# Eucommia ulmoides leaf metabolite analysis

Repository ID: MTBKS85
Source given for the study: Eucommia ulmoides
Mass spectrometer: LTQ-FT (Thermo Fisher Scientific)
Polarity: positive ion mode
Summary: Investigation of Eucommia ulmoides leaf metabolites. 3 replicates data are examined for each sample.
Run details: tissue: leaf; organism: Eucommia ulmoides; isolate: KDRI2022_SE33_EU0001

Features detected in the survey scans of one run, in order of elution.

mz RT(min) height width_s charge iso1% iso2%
550.686 5.54 2.7e4 6 - - -
634.648 5.54 2.5e4 6 - - -
680.931 5.54 2.3e4 5 - - -
800.572 5.54 2.3e4 9 - - -
802.572 5.54 2.0e4 6 - - -
647.237 5.54 1.8e4 9 - - -
886.531 5.54 1.5e4 8 - - -
1054.454 5.54 1.3e4 6 - - -
710.751 5.57 2.5e4 6 - - -
504.872 5.57 2.4e4 9 - - -
542.828 5.57 1.9e4 6 - - -
1048.499 5.59 4.4e4 8 - - -
584.713 5.59 2.9e4 8 - - -
794.713 5.59 1.9e4 6 - - -
336.949 5.59 1.9e4 6 - - -
1046.597 5.59 1.5e4 6 - - -
626.790 5.59 1.5e4 8 - - -
712.749 5.59 1.2e4 8 - - -
627.691 5.62 4.0e4 6 - - -
669.673 5.62 3.9e4 8 - - -
795.616 5.62 3.5e4 6 - - -
668.674 5.62 3.5e4 6 - - -
837.597 5.62 3.3e4 6 - - -
1130.462 5.62 3.3e4 8 - - -
670.672 5.62 3.3e4 6 - - -
753.635 5.62 3.1e4 9 1 56 -
585.711 5.62 2.7e4 8 - - -
711.654 5.62 2.5e4 8 - - -
752.636 5.62 2.5e4 17 - - -
273.137 5.62 1.8e4 17 - - -
965.539 5.62 1.7e4 20 - - -
626.683 5.62 1.3e4 8 - - -
1138.426 5.65 2.8e4 15 - - -
374.804 5.65 2.5e4 12 - - -
841.577 5.65 2.4e4 11 - - -
1136.428 5.65 2.3e4 8 - - -
756.618 5.65 2.2e4 8 - - -
715.637 5.65 2.0e4 6 - - -
882.559 5.65 1.9e4 15 - - -
1008.501 5.65 1.3e4 12 - - -
